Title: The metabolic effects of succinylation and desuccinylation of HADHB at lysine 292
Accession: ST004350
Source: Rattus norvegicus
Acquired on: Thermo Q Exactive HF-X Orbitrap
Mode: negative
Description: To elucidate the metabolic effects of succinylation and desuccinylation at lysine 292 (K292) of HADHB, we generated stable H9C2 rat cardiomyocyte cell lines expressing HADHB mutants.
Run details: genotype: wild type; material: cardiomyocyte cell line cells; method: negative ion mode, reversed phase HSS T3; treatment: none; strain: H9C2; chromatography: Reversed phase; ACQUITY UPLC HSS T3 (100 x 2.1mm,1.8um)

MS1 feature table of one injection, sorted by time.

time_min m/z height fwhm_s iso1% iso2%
5.67 724.5183 5.4e5 4 - -
5.67 235.0970 5.4e5 17 - -
5.68 311.1344 1.3e6 3 - -
5.68 194.0454 1.2e6 3 - -
5.68 191.0708 8.2e5 4 - -
5.68 197.9093 7.4e5 4 - -
5.68 847.6306 5.1e5 8 - -
5.68 773.5275 4.9e5 7 - -
5.70 187.1334 4.2e6 5 - -
5.70 387.1945 2.7e6 5 19 -
5.70 167.1064 2.4e6 4 - -
5.70 185.1541 2.2e6 5 - -
5.70 498.2902 1.6e6 4 - -
5.70 179.0340 7.5e5 18 - -
5.71 232.1343 2.3e6 4 - -
5.71 885.5353 6.9e5 7 - -
5.71 804.5837 5.8e5 6 - -
5.71 544.2652 5.6e5 28 - -
5.71 375.0212 5.5e5 4 - -
5.72 401.3014 1.8e6 5 - -
5.72 445.1848 1.5e6 4 - -
5.72 283.1546 1.3e6 7 - -
5.72 311.1851 1.2e6 8 - -
5.72 505.2057 1.0e6 3 - -
5.72 174.8861 6.6e5 41 - -
5.72 151.0389 6.3e5 20 - -
5.72 241.0375 5.6e5 4 - -
5.72 127.0136 5.0e5 29 - -
5.72 348.2751 5.0e5 8 - -
5.72 654.7639 4.7e5 5 - -
5.73 166.0503 6.4e6 5 - -
5.73 87.0439 3.9e6 4 - -
5.73 180.1021 2.0e6 5 - -
5.73 195.8100 1.8e6 70 - -
5.73 146.0363 1.0e6 4 - -
5.73 118.9314 8.0e5 41 - -
5.73 219.1044 6.1e5 19 - -
5.73 133.0647 5.1e5 4 - -
5.75 249.1129 6.2e6 5 13 -
5.75 177.0915 6.1e6 5 - -
5.75 207.1387 5.4e6 4 12 -
5.75 235.1339 1.6e6 17 - -
5.75 304.2118 1.1e6 12 - -
5.75 227.0299 1.1e6 4 - -
5.75 285.2704 7.7e5 12 - -
5.75 226.1802 6.7e5 5 - -
5.75 282.2518 5.4e5 5 - -
5.76 315.1798 4.8e6 5 23 -
5.76 153.0910 4.7e6 5 - -
5.76 301.1199 2.3e6 18 - -
5.76 269.1209 1.6e6 5 - -
5.76 791.5617 1.3e6 23 - -
5.76 214.1528 1.2e6 4 - -
5.76 285.1706 1.2e6 5 - -
5.76 84.0081 1.1e6 37 - -
5.76 286.2019 7.5e5 7 - -
5.76 115.0025 6.5e5 33 - -
5.76 112.9981 6.3e5 54 - -
5.76 843.5917 6.2e5 17 - -
5.76 221.1540 5.7e5 11 - -
5.76 223.0981 5.5e5 23 - -
5.76 280.1681 5.4e5 9 - -
5.76 554.3469 4.9e5 9 - -
5.76 144.1098 4.8e5 3 - -
5.77 265.1441 6.2e6 7 19 -
5.77 201.9565 1.3e6 21 - -
5.77 793.5749 7.5e5 18 - -
5.77 461.6820 5.9e5 23 - -
5.77 473.2804 5.5e5 18 - -
5.77 510.2849 5.3e5 6 - -
5.77 262.1569 5.2e5 4 - -
5.77 833.5168 4.9e5 16 - -
5.78 153.1276 6.1e6 5 - -
5.78 227.1285 3.6e6 9 - -
5.78 183.1382 9.4e5 8 - -
5.78 789.6064 8.5e5 20 - -
5.78 281.0850 7.4e5 5 - -
5.80 189.1126 2.4e6 5 - -
5.80 179.1073 2.1e6 5 - -
5.80 209.1077 1.1e6 8 - -
5.81 163.0392 1.8e6 4 - -
5.81 201.1488 1.1e6 5 - -
5.81 195.0655 9.5e5 5 - -
5.81 437.2654 8.6e5 24 - -
5.81 310.2820 7.8e5 5 - -
5.81 804.5715 7.4e5 20 - -
5.81 700.5313 5.6e5 11 - -
5.81 788.5352 5.0e5 18 - -
5.81 775.5987 4.7e5 6 - -
5.81 154.8679 4.7e5 32 - -
5.82 356.2629 9.9e5 22 - -
5.82 845.6073 9.6e5 15 - -
5.82 177.9116 7.4e5 5 - -
5.82 724.5287 6.4e5 12 - -
5.82 249.1505 6.2e5 14 - -
5.82 736.5149 5.7e5 7 - -
5.82 486.2845 5.3e5 19 - -
5.82 772.5239 5.3e5 7 - -
5.82 323.1491 5.2e5 9 - -
5.83 211.0352 6.5e6 5 - -
